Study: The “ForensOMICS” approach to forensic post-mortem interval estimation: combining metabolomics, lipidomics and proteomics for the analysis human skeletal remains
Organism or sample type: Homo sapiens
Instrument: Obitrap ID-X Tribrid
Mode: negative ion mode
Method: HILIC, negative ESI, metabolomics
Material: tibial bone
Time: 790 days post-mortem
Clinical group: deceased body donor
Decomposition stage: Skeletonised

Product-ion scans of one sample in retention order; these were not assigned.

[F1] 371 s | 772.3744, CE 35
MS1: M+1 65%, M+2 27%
m/e	height
100.9330	0.46
115.9201	0.19
158.9746	0.83
372.9116	0.19
445.0159	0.19
462.2844	0.91
594.3795	1.00
607.5769	0.23
655.7916	0.19
726.4784	0.86

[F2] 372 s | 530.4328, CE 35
m/e	height
84.0086	1.00
133.0406	0.32
152.8033	0.29
181.9076	0.31
193.0674	0.31
224.9469	0.29
267.3081	0.28
279.0889	0.32
361.3738	0.38
488.9944	0.31

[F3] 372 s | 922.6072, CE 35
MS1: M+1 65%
m/e	height
152.8157	0.52
217.7717	0.56
250.7649	0.51
456.0789	0.66
575.4379	0.66
657.4391	0.59
711.0330	0.65
718.8915	0.67
870.2129	0.56
876.5969	1.00

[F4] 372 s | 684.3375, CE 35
m/e	height
91.8733	0.23
112.9848	0.51
134.9677	0.22
189.0213	0.21
238.9094	0.25
357.2920	0.21
388.4471	0.21
506.3214	1.00
638.4182	0.35

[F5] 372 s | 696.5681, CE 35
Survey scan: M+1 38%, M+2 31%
m/e	height
184.9689	0.84
213.0734	0.83
231.2600	0.92
298.7660	1.00
320.2167	0.84
446.1472	0.86
466.2434	0.98
505.7668	0.84
523.3983	1.00
640.1957	0.94

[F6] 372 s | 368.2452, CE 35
m/e	height
199.0445	0.21
212.1201	0.18
224.0762	0.62
225.9855	0.21
245.1207	0.19
296.0970	0.47
324.0918	1.00

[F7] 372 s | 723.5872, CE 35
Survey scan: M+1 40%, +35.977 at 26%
m/e	height
98.0067	0.93
208.8799	0.91
360.9635	0.90
364.3832	0.93
454.5462	1.00

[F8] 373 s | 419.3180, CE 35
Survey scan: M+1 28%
m/e	height
78.0420	0.26
89.0241	1.00
119.8644	0.25
148.8394	0.25
148.9562	0.42
175.8935	0.26
212.1603	0.28
327.8950	0.30
357.2820	0.78
375.2734	0.37

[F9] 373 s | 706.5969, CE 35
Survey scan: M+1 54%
m/e	height
188.1302	0.11
240.1670	0.10
240.9705	0.10
306.7450	0.10
386.3433	0.15
418.2025	0.10
462.2990	0.10
468.0492	0.11
642.5842	0.30
660.5964	1.00

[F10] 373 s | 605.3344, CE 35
m/e	height
99.9959	0.14
100.9330	1.00
112.9850	0.20
115.9201	0.56
158.9746	0.97
359.0003	0.15
508.5436	0.14

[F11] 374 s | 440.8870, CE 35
m/e	height
110.1211	0.18
146.9603	0.36
173.8307	0.18
174.9552	1.00
187.9155	0.16
281.8737	0.17
304.9131	0.95
322.7673	0.18
338.9773	0.18
379.3882	0.17

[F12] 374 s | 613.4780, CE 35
m/e	height
96.9779	0.78
151.0603	0.94
198.2031	0.78
223.8997	0.76
251.0968	1.00
